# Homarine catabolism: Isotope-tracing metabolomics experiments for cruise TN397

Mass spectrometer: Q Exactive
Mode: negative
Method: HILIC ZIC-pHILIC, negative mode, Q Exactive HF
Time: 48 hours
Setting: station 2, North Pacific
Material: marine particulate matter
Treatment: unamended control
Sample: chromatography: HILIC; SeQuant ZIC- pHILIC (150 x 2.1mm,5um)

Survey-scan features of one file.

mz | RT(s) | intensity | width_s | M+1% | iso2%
201.1243 | 136 | 8.3e5 | 5 | 10 | -
121.0285 | 137 | 6.2e6 | 4 | 8 | -
209.0454 | 137 | 1.6e6 | 4 | - | -
265.1297 | 137 | 8.1e5 | 4 | - | -
172.0611 | 138 | 7.3e5 | 4 | - | -
182.0124 | 138 | 7.2e5 | 5 | - | -
61.0007 | 138 | 6.2e5 | 122 | - | -
178.0267 | 138 | 6.2e5 | 4 | 21 | -
98.9548 | 139 | 1.9e6 | 24 | - | -
61.0167 | 140 | 8.4e5 | 6 | - | -
118.9411 | 140 | 8.3e5 | 17 | - | -
194.9271 | 141 | 1.3e6 | 10 | - | -
61.9872 | 143 | 3.6e6 | 8 | - | -
76.9869 | 145 | 7.7e5 | 4 | - | -
83.0240 | 146 | 3.0e6 | 5 | - | -
132.0558 | 146 | 1.1e6 | 10 | - | -
92.0243 | 146 | 1.1e6 | 8 | - | -
80.9641 | 146 | 8.9e5 | 27 | - | -
68.0130 | 146 | 7.1e5 | 8 | - | -
82.0287 | 146 | 6.3e5 | 5 | - | -
61.9872 | 160 | 3.7e6 | 19 | - | -
61.0167 | 168 | 6.8e5 | 5 | - | -
83.0240 | 169 | 2.6e6 | 32 | 4 | -
61.9872 | 171 | 3.7e6 | 11 | - | -
82.0400 | 171 | 1.4e6 | 14 | - | -
107.0434 | 172 | 7.3e5 | 24 | 6 | 10
98.9548 | 187 | 5.8e5 | 71 | - | -
61.9872 | 189 | 3.8e6 | 9 | - | -
80.9640 | 189 | 8.3e5 | 4 | - | -
125.0347 | 189 | 6.8e5 | 23 | 6 | -
80.9641 | 193 | 1.0e6 | 7 | - | -
61.9872 | 198 | 3.7e6 | 8 | - | -
61.0166 | 200 | 9.9e5 | 5 | - | -
80.9641 | 205 | 8.8e5 | 10 | - | -
132.0558 | 205 | 1.1e6 | 21 | - | -
248.9735 | 207 | 3.4e7 | 448 | - | -
92.0248 | 207 | 6.2e5 | 5 | - | -
61.9872 | 208 | 3.5e6 | 9 | - | -
92.0243 | 211 | 1.4e6 | 5 | 5 | -
145.0512 | 211 | 8.9e5 | 6 | 9 | -
66.0086 | 211 | 7.3e5 | 5 | - | -
121.0510 | 211 | 6.9e5 | 6 | - | -
111.0554 | 211 | 6.5e5 | 23 | - | -
249.9769 | 213 | 6.2e5 | 439 | - | -
61.9872 | 214 | 3.6e6 | 7 | - | -
80.9641 | 215 | 8.0e5 | 7 | - | -
122.0238 | 216 | 7.3e5 | 13 | 8 | -
107.0434 | 217 | 9.4e5 | 7 | - | -
61.0167 | 217 | 7.9e5 | 15 | - | -
105.0448 | 217 | 7.5e5 | 41 | - | -
110.0350 | 217 | 6.1e5 | 7 | - | -
131.0355 | 218 | 7.1e5 | 7 | - | -
82.9530 | 219 | 6.3e5 | 5 | - | -
61.9872 | 220 | 3.6e6 | 7 | - | -
80.9641 | 224 | 7.9e5 | 7 | - | -
92.0243 | 232 | 1.5e6 | 36 | - | -
68.0130 | 232 | 1.3e6 | 5 | - | -
81.0447 | 232 | 1.1e6 | 76 | - | -
61.0166 | 232 | 1.0e6 | 8 | - | -
107.0434 | 232 | 8.8e5 | 7 | - | -
122.0350 | 232 | 8.0e5 | 5 | - | -
136.0508 | 232 | 7.9e5 | 19 | 7 | -
80.9641 | 232 | 7.7e5 | 7 | - | -
124.0507 | 232 | 7.6e5 | 5 | - | -
95.0240 | 232 | 7.0e5 | 5 | - | -
82.0287 | 232 | 6.9e5 | 29 | - | -
111.0554 | 232 | 6.7e5 | 10 | - | -
148.0509 | 232 | 6.5e5 | 5 | - | -
61.0175 | 232 | 6.2e5 | 8 | - | -
97.0397 | 232 | 6.0e5 | 5 | - | -
61.9872 | 233 | 3.9e6 | 13 | - | -
132.0558 | 237 | 1.4e6 | 18 | - | -
131.0354 | 237 | 6.2e5 | 5 | - | -
107.0434 | 238 | 8.1e5 | 16 | - | -
135.9443 | 240 | 6.1e5 | 94 | - | -
61.9872 | 241 | 4.2e6 | 7 | - | -
61.0167 | 242 | 1.3e6 | 7 | - | -
61.9872 | 246 | 3.7e6 | 14 | - | -
80.9640 | 250 | 8.5e5 | 5 | - | -
83.0240 | 256 | 3.1e6 | 28 | - | -
66.0086 | 256 | 7.9e5 | 4 | - | -
80.9641 | 263 | 7.8e5 | 9 | - | -
107.0434 | 268 | 6.7e5 | 12 | - | -
126.9041 | 269 | 2.7e6 | 12 | - | -
83.0240 | 274 | 3.0e6 | 8 | 5 | -
91.0291 | 274 | 1.6e6 | 6 | 8 | -
82.0400 | 274 | 1.6e6 | 20 | 4 | 4
92.0243 | 274 | 1.3e6 | 10 | - | -
81.0447 | 274 | 8.1e5 | 36 | - | -
61.0006 | 275 | 6.0e5 | 48 | - | -
61.9872 | 277 | 5.7e7 | 15 | - | -
61.0167 | 277 | 9.7e5 | 7 | - | -
135.9442 | 282 | 7.2e5 | 69 | - | -
71.0127 | 292 | 6.1e6 | 42 | 5 | -
80.9641 | 294 | 8.5e5 | 30 | - | -
132.0558 | 297 | 1.1e6 | 31 | - | -
65.0133 | 298 | 1.5e6 | 72 | - | -
80.9641 | 300 | 8.1e5 | 5 | - | -
61.9872 | 306 | 4.8e6 | 6 | - | -
164.0711 | 306 | 1.1e6 | 21 | 9 | -
80.9641 | 306 | 7.4e5 | 7 | - | -
92.0243 | 309 | 1.3e6 | 7 | - | -
107.0434 | 309 | 1.1e6 | 12 | - | -
107.0353 | 311 | 3.3e6 | 12 | - | -
91.0291 | 311 | 2.2e6 | 15 | - | -
82.0400 | 311 | 1.4e6 | 5 | - | -
92.0243 | 311 | 1.4e6 | 25 | - | -
145.0512 | 311 | 1.2e6 | 11 | 8 | -
120.0558 | 311 | 1.1e6 | 19 | - | -
121.0510 | 311 | 8.4e5 | 11 | - | -
131.0355 | 311 | 7.1e5 | 19 | - | -
136.0508 | 311 | 6.8e5 | 14 | - | -
122.0350 | 311 | 6.7e5 | 12 | - | -
61.9872 | 313 | 4.5e6 | 6 | - | -
134.0464 | 314 | 2.0e6 | 34 | 6 | -
107.0434 | 317 | 8.1e5 | 11 | - | -
93.0335 | 317 | 6.2e5 | 19 | - | -
89.0233 | 321 | 7.0e6 | 58 | 4 | 22
61.9872 | 325 | 4.5e6 | 22 | - | -
135.9442 | 325 | 7.4e5 | 28 | - | -
93.0335 | 325 | 5.9e5 | 72 | - | -
61.0168 | 326 | 1.1e6 | 5 | - | -
80.9641 | 328 | 1.3e6 | 12 | - | -
61.0167 | 334 | 1.1e6 | 5 | - | -
80.9641 | 335 | 9.5e5 | 9 | - | -
91.0291 | 342 | 1.8e6 | 10 | - | -
80.9641 | 346 | 8.3e5 | 8 | - | -
61.9872 | 347 | 4.1e6 | 18 | - | -
135.9442 | 347 | 7.2e5 | 11 | - | -
255.2333 | 347 | 6.8e5 | 409 | - | -
82.0400 | 349 | 1.7e6 | 10 | - | -
91.0291 | 349 | 1.6e6 | 10 | - | -
80.9641 | 350 | 8.9e5 | 10 | - | -
61.0167 | 353 | 8.1e5 | 5 | - | -
92.0243 | 354 | 8.3e5 | 7 | - | -
61.9872 | 356 | 4.2e6 | 14 | - | -
135.9442 | 361 | 7.5e5 | 16 | 5 | -
80.9641 | 366 | 8.0e5 | 18 | - | -
105.0448 | 372 | 6.4e5 | 17 | - | -
107.0353 | 373 | 3.0e6 | 10 | 4 | -
83.0240 | 373 | 2.7e6 | 18 | - | -
92.0243 | 373 | 1.2e6 | 28 | - | -
133.0511 | 373 | 7.0e5 | 11 | - | -
136.0395 | 378 | 7.2e5 | 21 | 9 | -
61.9871 | 380 | 3.8e6 | 7 | - | -
135.9442 | 380 | 6.8e5 | 36 | - | -
80.9641 | 381 | 7.7e5 | 10 | - | -
105.0448 | 382 | 7.3e5 | 13 | - | -
76.9689 | 384 | 6.0e5 | 43 | - | -
80.9641 | 387 | 7.6e5 | 6 | - | -
107.0353 | 392 | 5.8e6 | 4 | - | -
121.0510 | 392 | 1.4e6 | 4 | - | -
145.0512 | 392 | 1.3e6 | 4 | 10 | -
133.0511 | 392 | 1.0e6 | 4 | - | -
134.0351 | 392 | 9.5e5 | 4 | - | -
131.0355 | 392 | 9.2e5 | 4 | - | -
105.0448 | 392 | 9.2e5 | 4 | - | -
118.0401 | 392 | 7.9e5 | 5 | - | -
157.0513 | 392 | 6.4e5 | 4 | - | -
76.9689 | 395 | 6.4e5 | 15 | - | -
61.0166 | 396 | 8.1e5 | 12 | - | -
61.0174 | 397 | 6.0e5 | 5 | - | -
80.9641 | 405 | 1.0e6 | 19 | - | -
106.0400 | 406 | 4.7e7 | 4 | 5 | 3
107.0353 | 406 | 3.1e7 | 4 | 4 | -
96.9590 | 406 | 1.8e7 | 4 | - | -
83.0240 | 406 | 1.6e7 | 4 | 4 | -
109.0397 | 406 | 1.3e7 | 4 | 6 | -
61.9872 | 406 | 1.2e7 | 4 | - | -
82.0400 | 406 | 9.9e6 | 4 | - | -
91.0291 | 406 | 8.2e6 | 4 | 4 | 2
145.0512 | 406 | 8.1e6 | 4 | - | -
121.0510 | 406 | 8.1e6 | 4 | - | -
132.0558 | 406 | 7.3e6 | 4 | 7 | 4
131.0354 | 406 | 5.2e6 | 4 | - | -
120.0558 | 406 | 4.7e6 | 4 | - | -
66.0086 | 406 | 4.7e6 | 4 | - | -
134.0351 | 406 | 4.6e6 | 4 | - | -
118.0401 | 406 | 4.4e6 | 4 | - | -
133.0511 | 406 | 4.3e6 | 4 | 6 | 16
148.0509 | 406 | 3.6e6 | 4 | - | -
92.0243 | 406 | 3.4e6 | 4 | 5 | 17
124.0507 | 406 | 3.4e6 | 4 | - | -
122.0350 | 406 | 3.3e6 | 4 | - | -
163.0619 | 406 | 3.3e6 | 4 | - | -
136.0508 | 406 | 3.2e6 | 4 | - | -
166.0537 | 406 | 2.9e6 | 402 | 8 | -
68.0130 | 406 | 2.9e6 | 4 | - | -
81.0447 | 406 | 2.7e6 | 4 | - | -
123.0554 | 406 | 2.6e6 | 4 | - | -
135.0668 | 406 | 2.6e6 | 4 | - | -
147.0668 | 406 | 2.5e6 | 4 | - | -
90.0087 | 406 | 2.5e6 | 4 | - | -
105.0448 | 406 | 2.5e6 | 4 | - | -
157.0513 | 406 | 2.5e6 | 4 | - | -
175.0621 | 406 | 2.4e6 | 4 | - | -
150.0666 | 406 | 2.3e6 | 4 | 7 | -
65.0133 | 406 | 2.2e6 | 8 | - | -
130.0402 | 406 | 2.2e6 | 4 | - | -
95.0240 | 406 | 2.2e6 | 4 | - | -
108.0557 | 406 | 2.1e6 | 4 | - | -
111.0554 | 406 | 2.1e6 | 4 | - | -
159.0670 | 406 | 1.9e6 | 4 | - | -
171.0671 | 406 | 1.9e6 | 4 | 9 | -
110.0350 | 406 | 1.7e6 | 4 | - | -
138.0664 | 406 | 1.7e6 | 4 | - | -
108.0193 | 406 | 1.7e6 | 5 | - | -
177.0777 | 406 | 1.7e6 | 4 | - | -
162.0667 | 406 | 1.7e6 | 4 | - | -
149.0461 | 406 | 1.5e6 | 4 | - | -
134.0715 | 406 | 1.4e6 | 4 | - | -
160.0622 | 406 | 1.4e6 | 5 | - | -
186.0781 | 406 | 1.3e6 | 4 | - | -
225.0894 | 406 | 1.3e6 | 5 | - | -
189.0779 | 406 | 1.2e6 | 4 | - | -
146.0715 | 406 | 1.2e6 | 4 | - | -
202.0732 | 406 | 1.2e6 | 5 | - | -
172.0623 | 406 | 1.1e6 | 5 | - | -
96.0556 | 406 | 1.1e6 | 4 | - | -
161.0459 | 406 | 1.1e6 | 4 | - | -
93.0084 | 406 | 1.1e6 | 4 | - | -
112.0399 | 406 | 1.1e6 | 6 | - | -
200.0939 | 406 | 1.1e6 | 5 | - | -
119.0241 | 406 | 1.1e6 | 4 | - | -
178.0617 | 406 | 1.1e6 | 5 | - | -
84.0192 | 406 | 1.1e6 | 4 | - | -
121.0398 | 406 | 1.1e6 | 4 | - | -
184.0625 | 406 | 1.0e6 | 4 | - | -
151.0618 | 406 | 1.0e6 | 5 | - | -
111.0190 | 406 | 1.0e6 | 17 | - | -
173.0827 | 406 | 9.7e5 | 4 | - | -
133.0399 | 406 | 9.6e5 | 4 | - | -
69.0083 | 406 | 9.5e5 | 4 | - | -
89.0233 | 406 | 9.5e5 | 6 | - | -
190.0731 | 406 | 9.2e5 | 5 | - | -
67.0290 | 406 | 8.7e5 | 4 | - | -
125.0347 | 406 | 8.6e5 | 4 | - | -
144.0560 | 406 | 8.5e5 | 4 | - | -
98.0237 | 406 | 8.5e5 | 4 | - | -
216.0890 | 406 | 8.2e5 | 4 | - | -
146.0352 | 406 | 8.2e5 | 5 | - | -
94.0036 | 406 | 8.2e5 | 6 | - | -
65.9974 | 406 | 8.2e5 | 4 | - | -
137.0460 | 406 | 8.0e5 | 6 | - | -
187.0621 | 406 | 8.0e5 | 5 | - | -
161.0826 | 406 | 7.9e5 | 5 | - | -
112.0506 | 406 | 7.9e5 | 6 | - | -
94.0400 | 406 | 7.8e5 | 5 | - | -
117.0196 | 406 | 7.7e5 | 5 | - | -
116.0245 | 406 | 7.6e5 | 5 | - | -
215.1049 | 406 | 7.6e5 | 6 | - | -
98.9548 | 406 | 7.6e5 | 4 | - | -
139.0505 | 406 | 7.3e5 | 5 | - | -
174.0780 | 406 | 7.2e5 | 5 | - | -
98.0349 | 406 | 7.1e5 | 5 | - | -
99.0189 | 406 | 7.0e5 | 4 | - | -
158.0465 | 406 | 6.9e5 | 5 | - | -
191.0935 | 406 | 6.9e5 | 5 | - | -
162.0778 | 406 | 6.8e5 | 4 | - | -
113.0346 | 406 | 6.8e5 | 4 | - | -
173.0463 | 406 | 6.8e5 | 4 | - | -
140.0457 | 406 | 6.8e5 | 7 | - | -
160.0510 | 406 | 6.8e5 | 5 | - | -
198.0783 | 406 | 6.7e5 | 5 | - | -
164.0460 | 406 | 6.6e5 | 5 | - | -
165.0776 | 406 | 6.6e5 | 4 | - | -
201.0780 | 406 | 6.5e5 | 5 | - | -
204.0887 | 406 | 6.2e5 | 5 | - | -
148.0620 | 406 | 6.1e5 | 5 | - | -
152.0458 | 406 | 6.1e5 | 4 | - | -
164.0823 | 406 | 5.8e5 | 5 | - | -
61.9871 | 412 | 3.4e6 | 13 | - | -
148.0509 | 416 | 6.0e5 | 5 | - | -
107.0353 | 417 | 3.8e6 | 5 | - | -
82.0399 | 417 | 1.7e6 | 5 | - | -
132.0558 | 417 | 1.6e6 | 5 | - | -
121.0510 | 417 | 1.0e6 | 5 | - | -
145.0512 | 417 | 1.0e6 | 5 | - | -
134.0351 | 417 | 6.2e5 | 5 | - | -
131.0354 | 417 | 6.2e5 | 5 | - | -
135.9442 | 419 | 5.7e5 | 125 | - | -
124.9904 | 420 | 2.1e7 | 40 | 2 | 5
61.0175 | 420 | 6.3e5 | 8 | - | -
130.0864 | 421 | 1.9e6 | 17 | 8 | -
128.0344 | 426 | 1.0e7 | 18 | 5 | -
61.9871 | 427 | 3.1e6 | 6 | - | -
61.0167 | 427 | 7.7e5 | 15 | - | -
80.9641 | 435 | 1.3e6 | 39 | - | -
61.9872 | 438 | 3.3e6 | 5 | - | -
139.0157 | 438 | 6.0e5 | 17 | - | -
61.9871 | 447 | 3.2e6 | 9 | - | -
130.0864 | 447 | 8.6e5 | 24 | - | -
76.9689 | 452 | 6.2e5 | 71 | - | -
80.9641 | 456 | 7.9e5 | 11 | - | -
61.0166 | 456 | 6.8e5 | 5 | - | -
107.0353 | 459 | 2.1e6 | 15 | - | -
91.0291 | 459 | 1.2e6 | 16 | 5 | -
132.0558 | 459 | 9.4e5 | 15 | 7 | -
145.0512 | 459 | 6.1e5 | 18 | 9 | -
75.0076 | 461 | 1.3e6 | 15 | - | -
80.9640 | 464 | 8.1e5 | 8 | - | -
92.0243 | 466 | 6.2e5 | 16 | - | -
96.9590 | 466 | 8.6e5 | 9 | - | -
80.9640 | 474 | 8.3e5 | 5 | - | -
61.9871 | 477 | 2.5e6 | 4 | - | -
61.0167 | 478 | 8.6e5 | 14 | - | -
178.0716 | 481 | 2.9e6 | 13 | 6 | -
116.0707 | 481 | 1.8e6 | 13 | - | -
109.0397 | 485 | 1.1e6 | 18 | - | -
80.9640 | 485 | 9.2e5 | 12 | - | -
61.9952 | 488 | 8.4e6 | 559 | - | -
62.9961 | 488 | 6.2e6 | 564 | 2 | -
140.9184 | 488 | 3.5e6 | 37 | - | -
61.0005 | 489 | 6.7e5 | 6 | - | -
142.9164 | 490 | 3.7e6 | 38 | - | -
267.0739 | 492 | 1.6e6 | 16 | 10 | -
78.9178 | 494 | 4.0e7 | 34 | - | -
80.9157 | 495 | 4.9e7 | 34 | - | -
61.9872 | 495 | 2.2e6 | 6 | - | -
252.8843 | 496 | 7.2e5 | 45 | - | -
61.9960 | 497 | 7.5e5 | 538 | - | -
254.8823 | 497 | 7.5e5 | 43 | - | -
61.9872 | 499 | 2.4e6 | 10 | - | -
145.0512 | 503 | 6.4e5 | 66 | - | -
155.0013 | 504 | 2.9e6 | 11 | 4 | 6
61.0007 | 506 | 7.1e5 | 37 | - | -
92.0243 | 506 | 7.0e5 | 66 | - | -
68.0130 | 506 | 6.6e5 | 14 | - | -
107.0353 | 507 | 2.1e6 | 5 | - | -
83.0240 | 507 | 2.0e6 | 15 | - | -
109.0397 | 507 | 1.4e6 | 32 | - | -
91.0291 | 507 | 1.2e6 | 45 | - | -
82.0399 | 507 | 9.7e5 | 73 | - | -
132.0558 | 507 | 8.3e5 | 25 | - | -
121.0510 | 508 | 5.7e5 | 12 | - | -
76.9869 | 511 | 6.5e5 | 5 | - | -
61.0174 | 512 | 7.0e5 | 5 | - | -
94.9795 | 515 | 1.0e7 | 344 | - | -
61.9871 | 516 | 2.0e6 | 11 | - | -
61.0167 | 518 | 7.8e5 | 7 | - | -
61.9871 | 526 | 2.1e6 | 5 | - | -
80.9640 | 530 | 1.2e6 | 16 | - | -
61.9871 | 535 | 1.9e6 | 14 | - | -
109.0397 | 536 | 9.4e5 | 30 | - | -
134.8938 | 544 | 6.0e5 | 69 | - | -
83.0240 | 547 | 1.3e6 | 89 | - | -
80.9640 | 547 | 6.5e5 | 8 | - | -
61.9871 | 548 | 1.9e6 | 13 | - | -
151.0254 | 548 | 1.4e6 | 12 | - | -
107.0353 | 550 | 1.4e6 | 27 | - | -
61.0166 | 550 | 7.0e5 | 8 | - | -
244.0828 | 552 | 1.2e6 | 20 | - | -
208.9344 | 556 | 8.5e5 | 39 | - | -
61.9871 | 563 | 2.0e6 | 10 | - | -
61.9871 | 571 | 1.9e6 | 4 | - | -
92.9269 | 574 | 6.0e5 | 39 | - | -
61.9871 | 575 | 2.0e6 | 5 | - | -
114.0550 | 575 | 6.3e5 | 6 | 7 | -
155.0012 | 577 | 3.2e6 | 43 | - | -
61.9872 | 585 | 2.1e6 | 9 | - | -
132.0558 | 589 | 6.5e5 | 8 | - | -
61.9872 | 594 | 2.5e6 | 15 | - | -
244.0828 | 595 | 2.1e6 | 12 | 12 | 1
289.0700 | 604 | 1.6e6 | 12 | 11 | 33
140.9750 | 624 | 6.4e5 | 21 | - | -
154.0172 | 626 | 1.5e6 | 14 | 4 | -
83.0240 | 633 | 7.2e5 | 14 | - | -
245.0433 | 639 | 2.8e6 | 10 | 7 | 3
135.0290 | 640 | 2.5e6 | 12 | 5 | -
289.0700 | 643 | 2.7e6 | 14 | 10 | 33
89.9686 | 645 | 6.7e5 | 37 | - | -
70.9449 | 648 | 4.3e6 | 45 | - | -
140.9750 | 648 | 1.1e6 | 28 | - | -
87.9715 | 648 | 1.0e6 | 38 | - | -
193.9787 | 648 | 6.8e5 | 40 | - | -
72.9420 | 649 | 3.7e6 | 45 | - | -
142.9721 | 649 | 1.1e6 | 39 | - | -
195.9758 | 649 | 1.0e6 | 36 | - | -
74.9390 | 649 | 7.2e5 | 43 | - | -
174.0766 | 650 | 5.8e5 | 9 | 7 | -
61.9872 | 652 | 3.0e6 | 55 | - | -
110.9250 | 653 | 7.2e5 | 15 | 12 | 77
96.9687 | 657 | 2.2e7 | 85 | 1 | 40
130.8884 | 657 | 3.8e6 | 10 | 12 | 41
128.8912 | 657 | 3.2e6 | 10 | 11 | -
208.9344 | 659 | 9.1e5 | 9 | - | -
124.0064 | 661 | 8.4e6 | 11 | 2 | 1
61.0167 | 664 | 6.5e5 | 7 | - | -
129.0184 | 675 | 1.4e6 | 10 | 7 | -
80.9641 | 675 | 7.9e5 | 20 | - | -
115.0027 | 676 | 8.5e5 | 9 | 5 | -
61.0166 | 677 | 7.8e5 | 10 | - | -
80.9641 | 679 | 8.3e5 | 22 | - | -
267.0726 | 684 | 4.6e6 | 9 | 11 | 2
88.0393 | 684 | 6.6e5 | 8 | - | -
195.0507 | 686 | 6.7e5 | 10 | 7 | -
145.0611 | 687 | 2.6e6 | 9 | 5 | -
331.1152 | 687 | 5.9e5 | 10 | 23 | -
131.0453 | 688 | 5.8e5 | 9 | - | -
115.0027 | 694 | 2.2e6 | 9 | 5 | -
